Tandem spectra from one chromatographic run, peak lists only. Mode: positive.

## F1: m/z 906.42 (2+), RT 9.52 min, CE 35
Product m/z	Int.
401.09	1.00
428.92	0.18
714.18	0.23

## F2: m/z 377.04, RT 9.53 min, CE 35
Product m/z	Int.
307.99	0.30
309.00	1.00

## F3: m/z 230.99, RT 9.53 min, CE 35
Product m/z	Int.
87.18	0.30
130.31	0.48
157.12	0.58
159.12	0.88
175.12	0.42
189.30	0.24
190.11	0.34
203.00	0.51
212.23	0.49
213.23	1.00

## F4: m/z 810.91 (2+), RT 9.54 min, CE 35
Product m/z	Int.
666.10	0.26
679.82	0.45
680.45	0.51
722.58	0.25
736.31	1.00
736.98	0.89
788.15	0.29
793.58	0.13
1164.52	0.29
1165.55	0.19

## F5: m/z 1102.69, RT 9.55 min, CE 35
Product m/z	Int.
485.37	0.23
486.32	0.20
647.35	0.27
648.41	0.24
665.22	1.00
666.26	0.68
1043.53	0.12
1044.41	0.20
1084.05	0.19
1084.79	0.34

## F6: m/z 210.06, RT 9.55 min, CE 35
Product m/z	Int.
174.99	0.06
192.88	1.00

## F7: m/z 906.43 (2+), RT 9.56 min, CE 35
Product m/z	Int.
401.09	0.36
429.57	1.00

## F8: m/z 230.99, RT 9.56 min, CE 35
Product m/z	Int.
115.18	0.19
123.37	0.15
131.42	0.30
143.05	0.17
161.16	0.23
185.14	0.14
186.59	0.26
199.11	1.00
212.94	0.33
216.12	0.35

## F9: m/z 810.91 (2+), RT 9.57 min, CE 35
Product m/z	Int.
666.17	0.25
679.77	0.55
680.50	0.49
722.63	0.27
736.31	1.00
737.00	1.00
788.09	0.33
1065.42	0.17
1164.56	0.30
1165.52	0.15

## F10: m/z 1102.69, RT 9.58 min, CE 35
Product m/z	Int.
485.22	0.13
486.24	0.20
647.32	0.21
648.34	0.29
665.26	0.87
666.31	1.00
893.25	0.17
1044.53	0.29
1083.92	0.11
1084.56	0.51

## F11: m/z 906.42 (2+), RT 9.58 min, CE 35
Product m/z	Int.
429.68	0.73
837.88	1.00

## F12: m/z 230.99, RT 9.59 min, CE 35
Product m/z	Int.
135.00	0.14
158.88	0.17
185.14	0.16
195.12	0.14
202.36	0.14
203.07	0.13
213.06	1.00
213.75	0.10
216.10	0.10
217.22	0.25

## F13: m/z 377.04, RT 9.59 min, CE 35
Product m/z	Int.
308.14	0.40
309.01	1.00

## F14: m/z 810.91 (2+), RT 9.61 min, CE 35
Product m/z	Int.
666.09	0.15
679.82	0.53
680.46	0.43
722.47	0.15
736.33	1.00
737.02	0.84
788.11	0.30
1065.46	0.12
1164.61	0.30
1165.62	0.14

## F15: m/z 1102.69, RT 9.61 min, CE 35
Product m/z	Int.
339.20	0.11
485.26	0.22
486.27	0.19
647.28	0.30
648.37	0.26
665.32	0.94
666.32	1.00
1044.42	0.39
1083.66	0.12
1084.58	0.58

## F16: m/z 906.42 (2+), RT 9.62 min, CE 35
Product m/z	Int.
884.63	1.00

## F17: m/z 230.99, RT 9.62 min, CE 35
Product m/z	Int.
80.79	0.28
99.93	0.19
129.10	0.20
131.32	0.12
161.35	0.28
185.40	0.42
198.83	0.43
203.09	0.15
213.03	1.00
216.19	0.14

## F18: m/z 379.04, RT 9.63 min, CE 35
Product m/z	Int.
310.03	0.34
310.98	1.00

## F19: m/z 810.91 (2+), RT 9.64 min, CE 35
Product m/z	Int.
666.06	0.21
679.82	0.50
680.48	0.48
736.32	1.00
736.97	0.94
788.17	0.34
793.18	0.15
1164.53	0.29
1165.54	0.18
1221.57	0.14

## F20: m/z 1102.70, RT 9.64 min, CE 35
Product m/z	Int.
485.24	0.15
486.23	0.23
647.28	0.26
648.34	0.28
665.35	0.99
666.39	1.00
892.35	0.12
1043.66	0.12
1044.44	0.27
1084.53	0.42

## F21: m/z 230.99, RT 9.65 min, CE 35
Product m/z	Int.
131.89	0.46
156.86	0.26
158.96	0.50
171.35	0.52
175.21	0.25
192.65	0.26
199.22	0.54
201.28	0.30
211.92	0.25
213.12	1.00

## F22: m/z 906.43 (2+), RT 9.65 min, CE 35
Product m/z	Int.
324.90	0.82
731.00	0.39
830.71	1.00
884.39	0.51
897.53	0.31

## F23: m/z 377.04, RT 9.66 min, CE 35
Product m/z	Int.
307.99	0.32
308.97	1.00

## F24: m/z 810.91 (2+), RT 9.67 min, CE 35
Product m/z	Int.
666.07	0.20
680.05	0.85
722.43	0.14
736.40	1.00
737.02	0.96
787.89	0.17
788.57	0.16
1164.52	0.26
1165.57	0.17
1221.60	0.14

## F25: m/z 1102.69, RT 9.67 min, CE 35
Product m/z	Int.
485.27	0.17
486.27	0.21
607.37	0.12
647.40	0.29
648.54	0.19
665.28	1.00
666.37	0.83
892.43	0.14
1044.41	0.21
1084.63	0.39

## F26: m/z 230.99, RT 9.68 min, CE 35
Product m/z	Int.
127.08	0.04
129.04	0.04
145.16	0.07
159.15	0.10
187.09	0.07
190.07	0.17
212.31	0.10
213.09	1.00
213.70	0.10

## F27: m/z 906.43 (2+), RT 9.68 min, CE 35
Product m/z	Int.
647.46	1.00

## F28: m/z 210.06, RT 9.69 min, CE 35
Product m/z	Int.
175.06	0.06
192.91	1.00

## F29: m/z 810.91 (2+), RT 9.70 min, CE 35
Product m/z	Int.
666.50	0.07
680.08	0.40
722.31	0.07
736.55	1.00
737.46	0.09
787.83	0.08
788.54	0.08
793.13	0.08
1164.55	0.17
1165.51	0.09

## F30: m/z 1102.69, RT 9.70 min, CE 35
Product m/z	Int.
485.33	0.21
486.29	0.21
608.41	0.14
647.31	0.21
648.27	0.21
665.32	0.77
666.41	1.00
1044.52	0.24
1083.93	0.12
1084.66	0.38

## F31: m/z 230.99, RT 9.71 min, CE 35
Product m/z	Int.
87.46	0.33
145.18	0.30
147.93	0.20
159.03	0.18
186.88	0.57
196.22	0.36
198.98	0.38
203.22	0.71
212.95	1.00
214.04	0.43

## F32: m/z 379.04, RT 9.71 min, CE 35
Product m/z	Int.
309.99	0.33
311.00	1.00

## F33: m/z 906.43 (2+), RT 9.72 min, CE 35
Product m/z	Int.
875.52	1.00

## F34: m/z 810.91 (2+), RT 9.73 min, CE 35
Product m/z	Int.
666.04	0.24
680.07	0.86
722.62	0.24
736.34	1.00
737.01	0.87
788.14	0.37
1065.43	0.11
1164.53	0.27
1165.48	0.14
1221.54	0.12

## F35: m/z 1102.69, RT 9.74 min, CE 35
Product m/z	Int.
485.38	0.18
486.33	0.24
647.30	0.26
648.28	0.22
665.32	1.00
666.28	0.86
892.22	0.11
1044.51	0.28
1083.64	0.18
1084.65	0.39

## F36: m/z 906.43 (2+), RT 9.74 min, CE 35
Product m/z	Int.
317.24	0.28
341.26	0.84
372.58	1.00
852.41	0.91
1412.80	0.31

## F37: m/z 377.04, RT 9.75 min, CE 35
Product m/z	Int.
308.01	0.28
309.04	1.00

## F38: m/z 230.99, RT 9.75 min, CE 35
Product m/z	Int.
147.72	0.32
149.43	0.51
159.06	0.95
161.17	0.38
163.36	0.33
175.24	0.29
188.98	0.41
190.08	0.74
212.72	1.00
213.33	0.46

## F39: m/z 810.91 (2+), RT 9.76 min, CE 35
Product m/z	Int.
666.06	0.24
680.07	0.90
723.07	0.14
736.37	1.00
737.03	0.71
788.14	0.38
793.24	0.14
1065.50	0.15
1164.57	0.25
1165.59	0.20

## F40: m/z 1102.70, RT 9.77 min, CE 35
Product m/z	Int.
485.31	0.15
486.35	0.14
647.32	0.19
648.27	0.19
665.24	0.77
666.35	1.00
892.67	0.08
1044.44	0.31
1083.98	0.09
1084.61	0.38

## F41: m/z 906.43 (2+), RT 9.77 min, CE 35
Product m/z	Int.
521.80	0.28
819.45	1.00

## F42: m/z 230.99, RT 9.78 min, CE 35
Product m/z	Int.
137.10	0.17
147.05	0.18
158.92	0.41
187.00	0.43
189.93	0.65
199.19	1.00
203.12	0.54
212.22	0.50
213.32	0.46
214.17	0.33

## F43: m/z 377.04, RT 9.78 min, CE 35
Product m/z	Int.
308.00	0.31
309.01	1.00

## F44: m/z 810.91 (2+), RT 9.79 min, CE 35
Product m/z	Int.
666.07	0.20
679.84	0.64
680.45	0.42
722.62	0.29
736.37	1.00
737.05	0.83
788.09	0.27
1065.57	0.17
1164.47	0.37
1165.54	0.17

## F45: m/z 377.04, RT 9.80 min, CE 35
Product m/z	Int.
307.98	0.35
308.96	1.00

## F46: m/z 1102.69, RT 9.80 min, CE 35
Product m/z	Int.
485.46	0.15
486.39	0.16
647.25	0.19
648.31	0.21
665.36	0.80
666.30	1.00
892.39	0.14
1044.53	0.25
1083.99	0.12
1084.76	0.32

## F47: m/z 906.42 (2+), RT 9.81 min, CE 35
Product m/z	Int.
681.33	1.00

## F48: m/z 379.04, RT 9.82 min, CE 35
Product m/z	Int.
309.99	0.29
310.99	1.00

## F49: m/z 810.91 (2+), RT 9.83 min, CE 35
Product m/z	Int.
666.15	0.11
680.07	0.54
722.64	0.14
736.56	1.00
737.46	0.08
788.18	0.19
793.17	0.07
1065.49	0.08
1164.47	0.15
1165.61	0.09

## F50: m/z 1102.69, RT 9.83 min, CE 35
Product m/z	Int.
485.27	0.14
486.29	0.20
608.33	0.10
647.31	0.22
648.35	0.24
665.33	0.78
666.34	1.00
893.51	0.10
1044.39	0.31
1084.68	0.45

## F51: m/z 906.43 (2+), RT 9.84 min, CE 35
Product m/z	Int.
843.42	1.00
943.16	0.64

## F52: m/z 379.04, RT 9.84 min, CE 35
Product m/z	Int.
309.97	0.31
310.98	1.00

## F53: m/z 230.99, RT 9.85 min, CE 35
Product m/z	Int.
84.03	0.26
128.48	0.36
158.98	0.54
185.39	0.32
190.09	0.46
199.23	0.65
202.15	0.37
203.15	0.23
213.11	0.44
214.22	1.00

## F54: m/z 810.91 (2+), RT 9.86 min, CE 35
Product m/z	Int.
679.87	0.45
680.53	0.42
722.71	0.24
736.35	1.00
737.12	0.80
788.13	0.27
1065.55	0.17
1164.54	0.26
1165.58	0.17
1221.57	0.13

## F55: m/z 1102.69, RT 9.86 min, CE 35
Product m/z	Int.
485.24	0.21
486.30	0.22
607.38	0.09
647.23	0.17
648.37	0.18
665.26	0.64
666.41	1.00
892.30	0.10
1044.29	0.28
1084.49	0.51

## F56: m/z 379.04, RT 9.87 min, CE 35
Product m/z	Int.
309.97	0.30
311.00	1.00

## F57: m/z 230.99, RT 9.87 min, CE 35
Product m/z	Int.
115.07	0.37
127.06	0.28
135.04	0.30
158.91	0.84
187.20	0.29
188.97	0.28
190.16	0.62
199.31	0.60
207.77	0.39
213.07	1.00

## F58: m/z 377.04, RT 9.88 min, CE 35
Product m/z	Int.
308.01	0.30
308.98	1.00

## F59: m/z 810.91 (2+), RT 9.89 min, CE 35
Product m/z	Int.
666.06	0.18
680.04	0.76
722.68	0.20
736.37	1.00
737.01	0.60
788.12	0.31
793.51	0.10
1065.46	0.10
1164.53	0.26
1221.57	0.11

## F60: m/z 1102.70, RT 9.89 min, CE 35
Product m/z	Int.
339.18	0.12
485.33	0.12
486.27	0.15
647.27	0.17
648.39	0.28
665.29	0.64
666.31	1.00
892.37	0.14
1044.59	0.19
1084.57	0.43

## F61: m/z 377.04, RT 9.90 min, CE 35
Product m/z	Int.
308.01	0.32
308.98	1.00

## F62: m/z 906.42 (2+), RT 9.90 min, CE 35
Product m/z	Int.
625.59	1.00

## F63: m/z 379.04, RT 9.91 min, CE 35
Product m/z	Int.
310.12	0.35
311.03	1.00

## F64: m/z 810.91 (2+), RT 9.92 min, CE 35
Product m/z	Int.
666.08	0.12
679.87	0.35
680.48	0.24
722.63	0.15
736.64	1.00
737.46	0.11
788.08	0.19
793.53	0.08
1164.55	0.18
1165.61	0.09

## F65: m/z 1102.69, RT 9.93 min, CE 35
Product m/z	Int.
485.33	0.17
486.26	0.20
607.41	0.10
647.25	0.28
648.38	0.18
665.30	1.00
666.28	0.78
892.34	0.15
1044.51	0.22
1084.53	0.37

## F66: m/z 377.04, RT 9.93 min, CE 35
Product m/z	Int.
308.12	0.35
309.02	1.00

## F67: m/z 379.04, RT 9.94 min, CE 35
Product m/z	Int.
310.05	0.31
311.04	1.00

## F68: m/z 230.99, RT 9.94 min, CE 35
Product m/z	Int.
141.24	0.04
159.01	0.07
171.20	0.07
185.15	0.12
186.96	0.07
195.07	0.14
196.08	0.24
200.71	0.05
213.08	1.00
214.14	0.09

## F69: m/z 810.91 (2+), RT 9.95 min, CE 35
Product m/z	Int.
665.86	0.11
666.46	0.12
679.80	0.41
680.46	0.46
722.62	0.17
736.34	1.00
737.02	0.78
788.07	0.29
1164.53	0.30
1165.50	0.15

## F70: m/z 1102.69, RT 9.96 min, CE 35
Product m/z	Int.
339.31	0.12
485.37	0.28
486.39	0.24
647.29	0.46
648.37	0.19
665.36	0.97
666.36	1.00
892.49	0.12
1044.48	0.32
1084.60	0.39

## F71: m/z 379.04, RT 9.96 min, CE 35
Product m/z	Int.
310.00	0.32
310.98	1.00

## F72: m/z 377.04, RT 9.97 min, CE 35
Product m/z	Int.
307.97	0.31
308.99	1.00

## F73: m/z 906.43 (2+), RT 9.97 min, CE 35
Product m/z	Int.
774.21	1.00
843.02	0.41

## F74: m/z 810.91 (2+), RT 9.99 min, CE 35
Product m/z	Int.
666.09	0.13
680.08	0.46
722.58	0.11
736.54	1.00
737.40	0.13
788.11	0.14
793.25	0.09
1065.54	0.10
1164.51	0.16
1165.55	0.08

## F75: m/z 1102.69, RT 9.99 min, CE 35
Product m/z	Int.
485.38	0.25
486.33	0.19
607.38	0.12
647.28	0.29
648.24	0.33
665.26	0.88
666.23	1.00
893.36	0.11
1044.38	0.38
1084.62	0.54

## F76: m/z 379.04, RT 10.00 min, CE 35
Product m/z	Int.
310.00	0.33
311.00	1.00

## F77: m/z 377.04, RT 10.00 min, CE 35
Product m/z	Int.
307.99	0.30
309.02	1.00

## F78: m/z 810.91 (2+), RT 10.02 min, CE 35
Product m/z	Int.
666.05	0.15
680.05	0.51
736.58	1.00
737.39	0.09
787.88	0.11
788.67	0.07
793.19	0.07
1065.53	0.08
1164.50	0.16
1165.56	0.11

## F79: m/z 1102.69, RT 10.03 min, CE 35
Product m/z	Int.
485.43	0.21
486.33	0.22
608.40	0.16
647.46	0.22
648.45	0.22
665.29	0.93
666.38	1.00
892.44	0.15
1044.48	0.33
1084.70	0.40

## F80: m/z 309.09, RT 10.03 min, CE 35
Product m/z	Int.
145.18	0.03
162.03	0.25
163.06	0.23
179.07	0.91
180.11	1.00
212.39	0.04
233.10	0.07
234.11	0.28
291.03	0.13
292.24	0.04

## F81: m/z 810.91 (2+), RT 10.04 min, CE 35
Product m/z	Int.
666.05	0.13
680.07	0.53
722.47	0.08
736.59	1.00
737.48	0.10
788.14	0.22
793.30	0.07
1164.55	0.18
1165.52	0.07
1221.60	0.09

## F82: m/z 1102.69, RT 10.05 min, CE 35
Product m/z	Int.
339.27	0.14
485.33	0.29
486.28	0.18
647.35	0.26
648.28	0.26
665.30	0.96
666.33	1.00
1043.54	0.12
1044.45	0.21
1084.63	0.39

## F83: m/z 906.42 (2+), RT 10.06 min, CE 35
Product m/z	Int.
452.32	1.00
889.15	0.95

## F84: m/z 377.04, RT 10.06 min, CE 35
Product m/z	Int.
308.00	0.32
308.97	1.00

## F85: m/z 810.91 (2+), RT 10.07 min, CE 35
Product m/z	Int.
680.03	0.80
680.91	0.12
722.64	0.25
736.37	1.00
737.04	0.75
788.10	0.28
793.24	0.15
1065.52	0.15
1164.46	0.26
1165.50	0.15

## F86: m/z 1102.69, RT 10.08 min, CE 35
Product m/z	Int.
485.29	0.16
486.28	0.16
647.34	0.29
648.40	0.26
665.26	1.00
666.35	0.86
1043.56	0.15
1044.53	0.15
1083.52	0.11
1084.63	0.31

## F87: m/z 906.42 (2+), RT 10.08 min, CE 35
Product m/z	Int.
786.49	1.00
1755.55	0.81

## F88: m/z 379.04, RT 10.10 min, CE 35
Product m/z	Int.
310.07	0.30
311.07	1.00

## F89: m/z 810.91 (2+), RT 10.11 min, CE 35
Product m/z	Int.
666.10	0.15
679.83	0.32
680.48	0.26
722.70	0.15
736.58	1.00
737.42	0.12
788.14	0.15
1164.58	0.18
1165.62	0.08
1221.54	0.08

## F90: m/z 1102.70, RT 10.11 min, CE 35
Product m/z	Int.
485.28	0.19
486.33	0.12
607.30	0.12
647.38	0.25
648.46	0.22
665.30	0.87
666.25	1.00
1044.51	0.26
1083.56	0.12
1084.65	0.46

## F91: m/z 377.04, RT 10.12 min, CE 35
Product m/z	Int.
308.00	0.31
308.97	1.00

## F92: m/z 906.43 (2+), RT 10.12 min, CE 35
Product m/z	Int.
608.21	1.00

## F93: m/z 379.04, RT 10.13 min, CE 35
Product m/z	Int.
310.12	0.35
311.04	1.00

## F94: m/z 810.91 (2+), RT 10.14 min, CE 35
Product m/z	Int.
666.09	0.14
679.86	0.34
680.48	0.26
722.67	0.15
736.60	1.00
737.48	0.11
788.08	0.19
1164.58	0.19
1165.52	0.09
1221.61	0.10

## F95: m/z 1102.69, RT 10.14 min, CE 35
Product m/z	Int.
339.24	0.11
485.24	0.15
486.25	0.18
647.43	0.26
648.43	0.26
665.27	0.65
666.29	1.00
1044.09	0.21
1044.75	0.12
1084.63	0.44

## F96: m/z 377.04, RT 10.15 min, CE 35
Product m/z	Int.
307.99	0.30
309.07	1.00

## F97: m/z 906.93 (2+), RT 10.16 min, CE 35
Product m/z	Int.
566.90	1.00
665.63	0.34
727.15	0.53

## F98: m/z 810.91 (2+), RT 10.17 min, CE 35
Product m/z	Int.
666.04	0.14
680.07	0.51
722.70	0.15
736.60	1.00
737.45	0.10
787.80	0.08
788.58	0.13
1065.44	0.08
1164.50	0.18
1165.54	0.10

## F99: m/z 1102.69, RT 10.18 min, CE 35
Product m/z	Int.
485.27	0.21
486.20	0.17
647.28	0.28
648.45	0.22
665.28	1.00
666.35	0.61
1043.47	0.12
1044.52	0.24
1083.68	0.15
1084.68	0.29

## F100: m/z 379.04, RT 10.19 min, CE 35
Product m/z	Int.
309.98	0.36
310.99	1.00

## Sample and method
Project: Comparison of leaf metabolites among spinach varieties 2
